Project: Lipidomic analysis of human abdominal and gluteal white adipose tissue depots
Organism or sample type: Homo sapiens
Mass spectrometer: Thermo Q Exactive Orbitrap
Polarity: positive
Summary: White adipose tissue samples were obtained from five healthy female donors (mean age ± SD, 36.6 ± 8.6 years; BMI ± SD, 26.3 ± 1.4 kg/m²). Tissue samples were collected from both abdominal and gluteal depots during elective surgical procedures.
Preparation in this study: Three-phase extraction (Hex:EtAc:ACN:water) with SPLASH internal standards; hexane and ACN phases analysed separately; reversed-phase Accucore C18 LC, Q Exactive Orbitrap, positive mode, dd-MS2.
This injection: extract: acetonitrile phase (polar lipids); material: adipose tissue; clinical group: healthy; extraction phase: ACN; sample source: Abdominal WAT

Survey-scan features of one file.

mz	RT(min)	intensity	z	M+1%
783.650	18.31	1.1e5	1	46
847.295	18.31	4.7e4	-	-
778.694	18.35	1.3e5	1	51
588.554	18.35	4.8e4	-	-
880.762	18.39	6.4e4	-	-
619.354	18.39	5.5e4	-	-
251.164	18.39	5.2e4	-	-
374.064	18.39	5.1e4	-	-
359.206	18.39	4.9e4	-	-
363.173	18.39	4.3e4	-	-
804.710	18.44	8.2e4	-	-
809.667	18.44	5.5e4	-	-
659.484	18.44	5.3e4	-	-
575.127	18.44	4.8e4	-	-
356.390	18.44	4.8e4	-	-
659.516	18.44	4.7e4	-	-
670.564	18.48	5.5e4	-	-
526.363	18.48	5.0e4	-	-
445.638	18.53	6.0e4	-	-
897.760	18.53	5.3e4	-	-
901.716	18.57	7.5e4	-	-
896.800	18.57	5.1e4	-	-
415.107	18.57	5.0e4	-	-
839.655	18.62	1.2e5	1	53
787.625	18.62	8.2e4	-	-
688.523	18.62	4.5e4	-	-
927.729	18.66	8.7e4	-	-
635.881	18.66	4.8e4	-	-
922.772	18.70	1.1e5	1	74
865.670	18.70	7.3e4	-	-
282.280	18.70	5.1e4	-	-
585.478	18.70	4.3e4	-	-
844.741	18.75	4.1e5	1	55
740.678	18.75	3.8e5	1	47
849.696	18.75	3.2e5	1	52
745.633	18.75	2.8e5	1	51
813.639	18.75	1.0e5	-	-
872.768	18.75	7.4e4	-	-
906.777	18.75	5.1e4	-	-
333.335	18.75	5.0e4	-	-
494.832	18.75	4.5e4	-	-
672.527	18.84	5.7e4	-	-
481.285	18.84	5.3e4	-	-
917.701	18.88	7.1e4	-	-
402.359	18.88	4.7e4	-	-
896.770	18.93	3.2e5	1	74
901.728	18.93	3.1e5	1	56
532.883	18.93	5.6e4	-	-
337.217	18.93	4.5e4	-	-
648.464	18.97	6.4e4	-	-
269.175	18.97	5.1e4	-	-
687.203	18.97	4.8e4	-	-
258.137	18.97	4.4e4	-	-
261.078	18.97	4.1e4	-	-
754.693	19.02	1.6e5	1	49
759.649	19.02	1.4e5	-	-
429.844	19.02	5.6e4	-	-
870.758	19.06	3.3e5	1	54
875.712	19.06	2.6e5	1	56
582.864	19.06	6.0e4	-	-
502.412	19.06	5.3e4	-	-
507.139	19.10	8.2e4	-	-
578.041	19.10	6.0e4	-	-
255.979	19.10	5.2e4	-	-
852.800	19.10	5.1e4	-	-
475.311	19.15	6.0e4	-	-
479.108	19.15	5.6e4	-	-
657.588	19.15	4.5e4	-	-
1142.371	19.19	3.0e5	1	102
426.219	19.19	4.9e4	-	-
894.811	19.19	4.3e4	-	-
532.883	19.24	6.5e4	-	-
701.257	19.28	5.3e4	-	-
619.353	19.28	4.6e4	-	-
760.652	19.33	7.9e4	-	-
483.343	19.33	5.2e4	-	-
832.741	19.37	1.1e5	1	54
837.695	19.37	1.1e5	-	-
255.196	19.37	5.3e4	-	-
780.709	19.42	2.5e5	1	57
785.665	19.42	2.5e5	1	50
264.929	19.42	4.5e4	-	-
806.725	19.46	2.8e5	1	53
811.681	19.46	2.5e5	1	57
950.804	19.46	8.0e4	-	-
955.759	19.46	7.4e4	-	-
903.726	19.46	6.5e4	-	-
396.908	19.46	5.7e4	-	-
270.316	19.46	5.1e4	-	-
758.572	19.46	4.4e4	-	-
493.123	19.51	1.1e5	-	-
922.788	19.51	1.1e5	-	-
927.743	19.51	9.4e4	-	-
464.896	19.55	7.1e4	-	-
877.806	19.55	5.7e4	-	-
531.410	19.55	5.6e4	-	-
313.098	19.55	4.4e4	-	-
929.744	19.60	1.0e5	-	-
295.213	19.60	6.2e4	-	-
424.898	19.60	5.2e4	-	-
